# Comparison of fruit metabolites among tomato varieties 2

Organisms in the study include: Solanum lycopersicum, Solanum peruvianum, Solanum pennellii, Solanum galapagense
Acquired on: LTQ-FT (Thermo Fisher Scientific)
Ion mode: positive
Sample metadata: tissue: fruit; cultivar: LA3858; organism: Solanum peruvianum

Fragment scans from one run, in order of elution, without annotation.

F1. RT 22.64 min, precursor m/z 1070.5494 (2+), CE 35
peak	质荷比	相对强度
1	416.409	51
2	578.419	78
3	579.445	39
4	811.836	85
5	841.942	100
6	872.500	38
7	873.511	32
8	923.036	24
9	989.080	64
10	1003.830	35
11	1004.474	21
12	1040.103	47
13	1266.393	30
14	1267.342	55
15	1560.470	30
16	1561.465	49
17	1682.696	20
18	1723.519	35

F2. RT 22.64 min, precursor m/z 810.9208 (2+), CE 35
peak	质荷比	相对强度
1	666.089	12
2	680.055	44
3	680.883	7
4	722.618	17
5	727.629	6
6	736.568	100
7	737.398	11
8	787.849	10
9	788.584	13
10	793.216	8
11	794.099	4
12	1065.446	7
13	1066.503	5
14	1164.505	17
15	1165.525	10
16	1221.513	9
17	1222.542	5

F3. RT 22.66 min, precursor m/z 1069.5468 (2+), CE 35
peak	质荷比	相对强度
1	416.404	41
2	578.406	40
3	579.446	18
4	583.790	23
5	613.808	13
6	811.661	100
7	841.318	42
8	841.927	48
9	872.463	19
10	922.682	28
11	988.746	43
12	1003.712	56
13	1039.812	31
14	1266.435	17
15	1267.440	15
16	1560.350	17
17	1682.773	22
18	1722.509	14

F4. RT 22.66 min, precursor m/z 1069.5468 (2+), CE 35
peak	质荷比	相对强度
1	416.511	39
2	578.455	48
3	583.470	21
4	730.351	13
5	760.531	12
6	811.452	100
7	841.453	79
8	892.551	16
9	922.441	28
10	958.548	12
11	988.482	62
12	1003.487	45
13	1039.425	28
14	1165.703	11
15	1266.505	19
16	1560.451	17
17	1681.711	32
18	1722.493	18

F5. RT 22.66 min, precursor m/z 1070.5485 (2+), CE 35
peak	质荷比	相对强度
1	416.384	32
2	578.385	35
3	579.462	25
4	583.693	19
5	730.718	17
6	811.926	100
7	841.937	89
8	922.989	18
9	959.055	13
10	988.977	38
11	989.675	12
12	1003.954	36
13	1004.661	14
14	1040.218	41
15	1267.571	14
16	1561.549	28
17	1682.838	17
18	1723.576	17

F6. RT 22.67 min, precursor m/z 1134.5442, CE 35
peak	质荷比	相对强度
1	456.278	12
2	618.358	6
3	942.431	6
4	1074.386	100
5	1116.465	7

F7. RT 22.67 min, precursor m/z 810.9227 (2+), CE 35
peak	质荷比	相对强度
1	666.119	11
2	680.067	51
3	680.884	5
4	722.595	16
5	736.575	100
6	737.411	10
7	788.098	16
8	793.164	6
9	793.876	4
10	1065.425	8
11	1066.503	4
12	1164.524	13
13	1165.476	9
14	1221.474	10
15	1222.588	4

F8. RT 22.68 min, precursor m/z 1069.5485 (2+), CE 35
peak	质荷比	相对强度
1	416.492	50
2	578.464	60
3	579.479	19
4	583.716	22
5	760.662	19
6	811.743	100
7	841.632	92
8	892.981	15
9	922.651	30
10	958.967	19
11	988.784	79
12	1003.831	55
13	1039.858	52
14	1560.477	17
15	1561.543	18
16	1682.815	17
17	1722.605	19
18	1723.562	16

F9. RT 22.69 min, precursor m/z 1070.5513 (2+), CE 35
peak	质荷比	相对强度
1	416.398	47
2	417.462	22
3	578.413	55
4	579.478	29
5	583.996	18
6	811.840	100
7	812.507	28
8	841.838	86
9	842.512	26
10	893.092	21
11	922.926	36
12	989.109	71
13	1004.125	65
14	1040.149	54
15	1501.542	16
16	1561.542	28
17	1682.709	22
18	1723.518	18

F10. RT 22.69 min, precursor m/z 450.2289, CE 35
peak	质荷比	相对强度
1	162.048	18
2	304.083	33
3	321.138	100
4	375.134	8

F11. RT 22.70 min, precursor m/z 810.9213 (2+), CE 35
peak	质荷比	相对强度
1	665.818	9
2	666.485	6
3	679.838	28
4	680.450	27
5	722.614	15
6	727.627	5
7	736.545	100
8	737.408	12
9	788.059	17
10	793.115	8
11	1065.420	10
12	1066.525	5
13	1164.494	17
14	1165.472	9
15	1221.535	8
16	1222.543	4

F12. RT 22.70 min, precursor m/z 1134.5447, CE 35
peak	质荷比	相对强度
1	456.383	14
2	618.351	8
3	942.488	6
4	1074.389	100
5	1116.549	8

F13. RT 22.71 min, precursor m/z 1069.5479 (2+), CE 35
peak	质荷比	相对强度
1	416.451	67
2	417.523	18
3	578.434	100
4	579.476	22
5	811.762	78
6	841.789	52
7	892.761	17
8	959.075	17
9	988.805	61
10	1004.028	36
11	1039.482	33
12	1040.126	58
13	1500.565	27
14	1501.555	24
15	1560.367	22
16	1561.558	36
17	1722.518	18
18	1723.636	28

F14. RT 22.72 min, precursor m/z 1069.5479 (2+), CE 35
peak	质荷比	相对强度
1	416.404	50
2	578.442	100
3	730.484	11
4	811.430	60
5	841.486	31
6	882.467	10
7	892.446	12
8	922.499	23
9	958.453	17
10	988.441	53
11	1003.513	23
12	1039.486	58
13	1206.538	14
14	1500.630	31
15	1560.569	40
16	1662.523	17
17	1681.708	12
18	1722.603	28

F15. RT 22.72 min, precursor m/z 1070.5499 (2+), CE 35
peak	质荷比	相对强度
1	416.364	67
2	417.401	24
3	578.408	75
4	579.498	66
5	811.806	58
6	812.482	21
7	841.850	48
8	922.906	28
9	958.949	23
10	989.153	75
11	1003.962	37
12	1004.640	22
13	1040.119	100
14	1501.550	24
15	1560.527	21
16	1561.552	44
17	1663.262	23
18	1723.595	33

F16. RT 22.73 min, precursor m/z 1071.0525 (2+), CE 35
peak	质荷比	相对强度
1	416.422	72
2	417.478	35
3	578.463	86
4	579.457	68
5	580.495	30
6	811.736	26
7	812.474	39
8	842.183	62
9	923.510	32
10	959.305	31
11	989.555	94
12	1004.614	46
13	1040.747	100
14	1501.778	28
15	1561.463	23
16	1562.536	51
17	1723.666	24
18	1724.518	37

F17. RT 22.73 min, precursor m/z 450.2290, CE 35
peak	质荷比	相对强度
1	162.030	18
2	201.233	4
3	303.994	35
4	321.102	100
5	375.280	8

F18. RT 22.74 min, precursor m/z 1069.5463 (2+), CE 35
peak	质荷比	相对强度
1	416.386	57
2	417.477	13
3	578.440	100
4	579.510	32
5	811.739	29
6	841.732	35
7	922.910	20
8	958.827	17
9	988.762	50
10	1003.804	31
11	1039.759	95
12	1044.473	16
13	1500.540	23
14	1501.446	22
15	1560.458	26
16	1561.493	30
17	1722.624	26
18	1723.610	24

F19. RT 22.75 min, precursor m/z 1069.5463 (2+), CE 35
peak	质荷比	相对强度
1	416.414	58
2	560.449	8
3	578.547	100
4	811.421	34
5	841.517	13
6	922.536	20
7	958.531	18
8	973.418	10
9	988.534	30
10	1003.449	32
11	1039.378	67
12	1044.510	13
13	1206.496	9
14	1266.455	8
15	1500.628	33
16	1560.523	44
17	1662.598	14
18	1722.628	29

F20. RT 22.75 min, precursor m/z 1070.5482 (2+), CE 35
peak	质荷比	相对强度
1	416.390	68
2	417.467	19
3	578.429	90
4	579.430	50
5	812.134	28
6	841.865	28
7	922.895	19
8	958.868	16
9	988.977	47
10	1003.888	21
11	1040.207	100
12	1500.565	14
13	1501.595	27
14	1560.533	20
15	1561.479	38
16	1562.455	15
17	1663.556	16
18	1723.480	25

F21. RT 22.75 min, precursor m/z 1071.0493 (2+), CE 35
peak	质荷比	相对强度
1	416.391	47
2	417.433	26
3	578.422	78
4	579.439	55
5	580.596	14
6	812.174	25
7	842.317	26
8	923.364	17
9	989.326	49
10	990.016	15
11	1004.613	30
12	1040.552	100
13	1501.523	16
14	1502.533	25
15	1561.611	25
16	1562.505	31
17	1664.527	14
18	1724.556	28

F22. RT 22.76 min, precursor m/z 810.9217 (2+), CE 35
peak	质荷比	相对强度
1	666.040	14
2	679.835	29
3	680.477	23
4	722.594	16
5	736.550	100
6	737.378	13
7	787.823	14
8	788.478	8
9	793.193	6
10	994.428	4
11	1065.452	7
12	1164.539	16
13	1165.520	9
14	1221.515	5
15	1222.546	5

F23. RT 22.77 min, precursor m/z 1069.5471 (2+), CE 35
peak	质荷比	相对强度
1	416.335	55
2	578.409	100
3	579.502	29
4	811.806	31
5	841.694	22
6	922.763	17
7	958.689	22
8	988.671	41
9	1004.082	22
10	1039.421	29
11	1040.078	54
12	1500.492	28
13	1501.527	23
14	1560.506	30
15	1561.473	26
16	1662.520	14
17	1722.483	21
18	1723.500	22

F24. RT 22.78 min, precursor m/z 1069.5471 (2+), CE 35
peak	质荷比	相对强度
1	398.502	9
2	416.464	55
3	578.525	100
4	811.552	22
5	841.487	11
6	882.470	9
7	892.476	10
8	922.573	14
9	958.516	24
10	988.571	38
11	1003.402	22
12	1039.406	54
13	1044.351	19
14	1206.317	13
15	1500.528	31
16	1560.676	38
17	1662.530	16
18	1722.583	32

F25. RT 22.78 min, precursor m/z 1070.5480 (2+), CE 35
peak	质荷比	相对强度
1	416.415	45
2	417.442	24
3	578.432	100
4	579.431	39
5	811.851	24
6	841.835	18
7	923.136	28
8	959.102	25
9	989.140	45
10	1003.861	17
11	1004.538	13
12	1040.148	85
13	1500.626	13
14	1501.633	25
15	1560.408	16
16	1561.509	42
17	1663.651	16
18	1723.509	29

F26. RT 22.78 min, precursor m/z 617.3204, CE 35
peak	质荷比	相对强度
1	308.320	11
2	369.102	10
3	417.361	16
4	441.250	17
5	455.273	25
6	477.963	13
7	483.047	13
8	487.739	17
9	497.819	8
10	527.046	11
11	553.416	11
12	563.254	16
13	571.079	12
14	578.435	10
15	581.835	17
16	584.855	13
17	599.303	100
18	600.756	18

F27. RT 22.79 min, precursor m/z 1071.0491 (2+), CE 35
peak	质荷比	相对强度
1	416.423	76
2	417.437	43
3	578.406	100
4	579.448	81
5	580.444	21
6	812.570	27
7	842.442	30
8	923.413	36
9	959.676	35
10	989.524	73
11	1004.457	50
12	1040.441	91
13	1041.083	34
14	1501.615	20
15	1502.639	34
16	1561.621	41
17	1562.622	45
18	1724.579	45

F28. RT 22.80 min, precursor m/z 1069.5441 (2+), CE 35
peak	质荷比	相对强度
1	416.397	65
2	578.445	100
3	579.549	31
4	730.654	16
5	811.365	18
6	841.640	17
7	922.850	16
8	988.708	39
9	1003.690	33
10	1039.758	86
11	1044.518	16
12	1500.550	34
13	1501.555	17
14	1560.486	37
15	1561.618	31
16	1662.457	14
17	1722.534	26
18	1723.617	19

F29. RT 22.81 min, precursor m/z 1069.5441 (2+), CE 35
peak	质荷比	相对强度
1	398.469	11
2	416.462	53
3	578.509	100
4	811.485	27
5	841.449	26
6	882.254	12
7	892.484	11
8	922.554	11
9	958.400	21
10	988.539	43
11	1003.454	28
12	1039.487	86
13	1044.397	12
14	1266.433	10
15	1500.457	32
16	1560.664	39
17	1662.568	19
18	1722.635	37

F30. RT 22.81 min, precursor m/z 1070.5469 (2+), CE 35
peak	质荷比	相对强度
1	416.406	64
2	417.413	23
3	578.388	100
4	579.397	64
5	811.827	41
6	841.913	29
7	923.040	21
8	958.943	33
9	989.408	37
10	1003.813	27
11	1004.558	21
12	1039.972	71
13	1040.659	32
14	1501.562	29
15	1560.492	22
16	1561.511	51
17	1663.533	22
18	1723.550	26

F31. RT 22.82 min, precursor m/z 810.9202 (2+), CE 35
peak	质荷比	相对强度
1	665.835	15
2	666.515	11
3	680.013	97
4	680.932	9
5	722.398	15
6	723.009	12
7	727.685	8
8	736.279	100
9	736.963	93
10	788.101	31
11	793.698	12
12	994.476	7
13	1065.438	13
14	1066.457	5
15	1164.563	35
16	1165.506	15
17	1221.441	12
18	1222.538	7

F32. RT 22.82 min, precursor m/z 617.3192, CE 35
peak	质荷比	相对强度
1	285.258	17
2	308.896	13
3	351.252	16
4	395.405	11
5	452.170	20
6	455.251	52
7	463.964	17
8	470.528	14
9	472.871	15
10	487.703	12
11	523.763	11
12	536.184	11
13	537.096	12
14	559.192	22
15	570.924	23
16	578.648	17
17	599.213	100
18	607.895	11

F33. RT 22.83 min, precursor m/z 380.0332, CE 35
peak	质荷比	相对强度
1	311.961	100

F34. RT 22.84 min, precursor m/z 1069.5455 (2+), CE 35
peak	质荷比	相对强度
1	416.360	55
2	578.423	100
3	579.417	18
4	811.350	24
5	841.610	35
6	922.561	24
7	958.659	24
8	988.469	30
9	989.094	16
10	1003.618	34
11	1039.376	52
12	1040.052	28
13	1044.378	13
14	1500.516	26
15	1560.519	49
16	1561.585	14
17	1662.486	16
18	1722.545	32

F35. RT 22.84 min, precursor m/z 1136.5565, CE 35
peak	质荷比	相对强度
1	458.320	6
2	1076.492	100
3	1118.483	8

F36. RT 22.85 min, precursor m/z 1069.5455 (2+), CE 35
peak	质荷比	相对强度
1	416.450	59
2	578.443	100
3	583.416	18
4	760.571	16
5	811.493	34
6	841.391	25
7	892.471	16
8	922.421	20
9	958.519	29
10	988.533	38
11	1003.429	24
12	1039.512	87
13	1044.376	12
14	1206.419	17
15	1500.491	40
16	1560.519	56
17	1662.540	20
18	1722.663	43

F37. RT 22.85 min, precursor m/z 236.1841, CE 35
peak	质荷比	相对强度
1	86.062	100
2	87.073	54
3	166.085	17

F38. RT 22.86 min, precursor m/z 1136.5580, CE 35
peak	质荷比	相对强度
1	458.334	5
2	1076.397	100
3	1118.417	8

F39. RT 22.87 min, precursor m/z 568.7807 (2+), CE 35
peak	质荷比	相对强度
1	253.282	17
2	392.656	16
3	407.310	19
4	414.178	20
5	439.442	29
6	440.627	37
7	448.017	34
8	494.959	85
9	499.806	17
10	504.346	47
11	522.186	18
12	532.448	51
13	540.200	19
14	548.021	92
15	548.666	19
16	550.206	100
17	551.327	46
18	559.841	40

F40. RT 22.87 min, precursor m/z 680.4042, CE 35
peak	质荷比	相对强度
1	591.185	5
2	606.241	8
3	620.379	100
4	662.437	5

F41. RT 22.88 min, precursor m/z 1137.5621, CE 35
peak	质荷比	相对强度
1	1076.578	21
2	1077.455	100
3	1119.508	9

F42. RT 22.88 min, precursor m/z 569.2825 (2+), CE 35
peak	质荷比	相对强度
1	387.160	42
2	402.082	18
3	431.266	22
4	435.347	26
5	474.320	31
6	487.788	81
7	495.389	68
8	504.144	100
9	506.494	27
10	521.484	31
11	531.256	84
12	537.633	20
13	541.040	16
14	554.096	35
15	559.953	53
16	619.004	32
17	640.063	27
18	808.583	20

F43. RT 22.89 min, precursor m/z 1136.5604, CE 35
peak	质荷比	相对强度
1	458.294	7
2	1076.359	100
3	1118.491	10

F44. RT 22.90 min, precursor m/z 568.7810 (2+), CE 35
peak	质荷比	相对强度
1	177.112	21
2	211.426	24
3	366.888	23
4	439.343	100
5	444.188	30
6	455.264	35
7	456.332	35
8	491.039	23
9	493.295	30
10	520.771	33
11	532.307	91
12	540.144	25
13	550.300	18
14	551.410	59
15	775.326	21
16	919.582	75
17	964.385	100
18	989.467	48

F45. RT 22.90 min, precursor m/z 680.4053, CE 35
peak	质荷比	相对强度
1	591.307	4
2	606.352	7
3	620.384	100
4	662.436	4

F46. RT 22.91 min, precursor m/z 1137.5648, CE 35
peak	质荷比	相对强度
1	458.396	4
2	1076.496	14
3	1077.512	100
4	1119.478	8

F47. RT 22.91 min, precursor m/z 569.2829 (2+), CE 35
peak	质荷比	相对强度
1	215.281	36
2	271.500	17
3	296.988	33
4	305.240	21
5	339.153	24
6	375.805	20
7	407.420	23
8	408.254	36
9	440.501	21
10	466.945	27
11	495.375	50
12	496.556	54
13	509.220	25
14	541.361	71
15	548.069	48
16	551.233	100
17	552.559	20
18	680.804	20

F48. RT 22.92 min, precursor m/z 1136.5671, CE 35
peak	质荷比	相对强度
1	458.333	8
2	1076.418	100
3	1118.475	8

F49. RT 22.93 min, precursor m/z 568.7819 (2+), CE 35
peak	质荷比	相对强度
1	204.817	15
2	215.344	16
3	261.118	18
4	290.200	29
5	312.207	17
6	346.658	26
7	392.506	21
8	406.256	36
9	421.300	30
10	455.524	18
11	499.155	46
12	501.689	61
13	518.270	44
14	525.436	31
15	541.455	100
16	548.011	76
17	549.155	38
18	550.173	31

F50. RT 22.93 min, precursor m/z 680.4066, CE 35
peak	质荷比	相对强度
1	591.252	5
2	606.210	9
3	620.376	100
4	662.385	4

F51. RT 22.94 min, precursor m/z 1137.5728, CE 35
peak	质荷比	相对强度
1	1077.385	100
2	1119.522	7

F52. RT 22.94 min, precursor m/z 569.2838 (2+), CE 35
peak	质荷比	相对强度
1	350.580	31
2	353.219	27
3	393.304	44
4	408.224	77
5	454.350	47
6	496.095	100
7	499.284	48
8	505.489	50
9	513.890	40
10	522.203	33
11	523.173	38
12	533.281	63
13	540.641	31
14	542.474	31
15	548.390	27
16	551.331	27
17	560.924	77
18	680.451	34

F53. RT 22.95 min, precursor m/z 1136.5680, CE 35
peak	质荷比	相对强度
1	458.331	5
2	1076.401	100
3	1118.562	7

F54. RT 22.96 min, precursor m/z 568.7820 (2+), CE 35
peak	质荷比	相对强度
1	364.067	68
2	370.321	74
3	375.114	38
4	407.182	40
5	433.132	67
6	444.343	34
7	458.325	80
8	502.445	89
9	524.828	32
10	532.146	45
11	538.200	37
12	546.479	80
13	548.067	67
14	550.200	90
15	551.366	76
16	553.206	47
17	617.439	100
18	826.894	35

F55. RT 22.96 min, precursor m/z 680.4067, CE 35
peak	质荷比	相对强度
1	606.311	7
2	620.368	100
3	662.364	4

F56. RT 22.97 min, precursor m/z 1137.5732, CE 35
peak	质荷比	相对强度
1	1077.369	100
2	1119.490	7

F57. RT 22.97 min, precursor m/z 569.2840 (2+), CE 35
peak	质荷比	相对强度
1	277.413	48
2	287.023	23
3	305.911	18
4	352.208	72
5	386.855	35
6	391.517	22
7	407.409	33
8	447.898	35
9	470.863	41
10	488.237	18
11	500.286	19
12	528.921	64
13	547.909	100
14	548.511	55
15	551.117	18
16	553.333	60
17	559.445	35
18	1137.576	19

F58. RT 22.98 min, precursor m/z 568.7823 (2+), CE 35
peak	质荷比	相对强度
1	171.141	80
2	261.153	38
3	291.100	97
4	349.380	62
5	386.272	52
6	388.381	52
7	439.274	74
8	449.363	47
9	481.557	65
10	515.196	83
11	522.219	36
12	524.711	58
13	533.379	83
14	539.031	68
15	540.144	84
16	543.823	100
17	552.332	55
18	593.076	41

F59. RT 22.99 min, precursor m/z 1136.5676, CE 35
peak	质荷比	相对强度
1	458.411	6
2	1076.434	100
3	1118.563	8

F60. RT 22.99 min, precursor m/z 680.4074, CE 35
peak	质荷比	相对强度
1	606.258	8
2	620.382	100

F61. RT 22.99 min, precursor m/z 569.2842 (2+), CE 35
peak	质荷比	相对强度
1	225.187	15
2	378.857	53
3	408.266	16
4	465.855	26
5	495.344	45
6	496.451	61
7	537.852	36
8	541.355	46
9	548.032	38
10	549.058	66
11	551.699	100
12	554.223	26
13	556.349	19
14	559.857	59
15	655.136	24
16	758.769	20
17	870.279	14
18	1137.762	36

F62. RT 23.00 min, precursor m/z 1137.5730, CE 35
peak	质荷比	相对强度
1	1076.622	31
2	1077.469	100
3	1119.479	10

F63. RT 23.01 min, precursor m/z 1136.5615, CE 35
peak	质荷比	相对强度
1	458.388	6
2	1076.410	100
3	1118.550	9

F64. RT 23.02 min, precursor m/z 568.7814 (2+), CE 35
peak	质荷比	相对强度
1	248.360	46
2	269.513	50
3	342.241	57
4	381.850	61
5	421.056	44
6	430.021	36
7	454.665	72
8	459.090	51
9	472.149	47
10	511.057	63
11	512.695	36
12	522.539	63
13	544.104	96
14	545.360	70
15	548.112	49
16	550.431	100
17	554.961	43
18	974.438	44

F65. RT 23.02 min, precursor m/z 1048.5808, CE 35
peak	质荷比	相对强度
1	916.439	4
2	1030.514	100

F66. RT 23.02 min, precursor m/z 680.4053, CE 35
peak	质荷比	相对强度
1	591.185	5
2	606.193	6
3	620.367	100

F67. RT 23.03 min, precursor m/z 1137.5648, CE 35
peak	质荷比	相对强度
1	458.319	5
2	1076.398	41
3	1077.420	100
4	1119.531	10

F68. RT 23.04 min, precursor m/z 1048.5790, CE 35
peak	质荷比	相对强度
1	916.561	5
2	1030.502	100

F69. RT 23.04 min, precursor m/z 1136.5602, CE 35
peak	质荷比	相对强度
1	458.444	5
2	1076.405	100
3	1118.373	9

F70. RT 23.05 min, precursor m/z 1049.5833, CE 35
peak	质荷比	相对强度
1	1031.484	100

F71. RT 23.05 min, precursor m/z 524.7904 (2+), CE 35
peak	质荷比	相对强度
1	263.103	10
2	271.110	11
3	302.248	14
4	349.217	16
5	359.227	18
6	362.254	16
7	395.251	9
8	412.479	27
9	413.515	12
10	434.583	13
11	473.979	12
12	488.255	29
13	494.366	18
14	503.746	17
15	504.560	15
16	506.325	100
17	507.291	37
18	509.784	11

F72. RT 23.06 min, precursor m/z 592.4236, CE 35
peak	质荷比	相对强度
1	255.212	11
2	574.485	100

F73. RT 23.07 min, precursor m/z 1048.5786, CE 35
peak	质荷比	相对强度
1	1030.529	100

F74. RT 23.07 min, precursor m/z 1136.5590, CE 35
peak	质荷比	相对强度
1	458.450	7
2	1076.485	100
3	1118.411	8
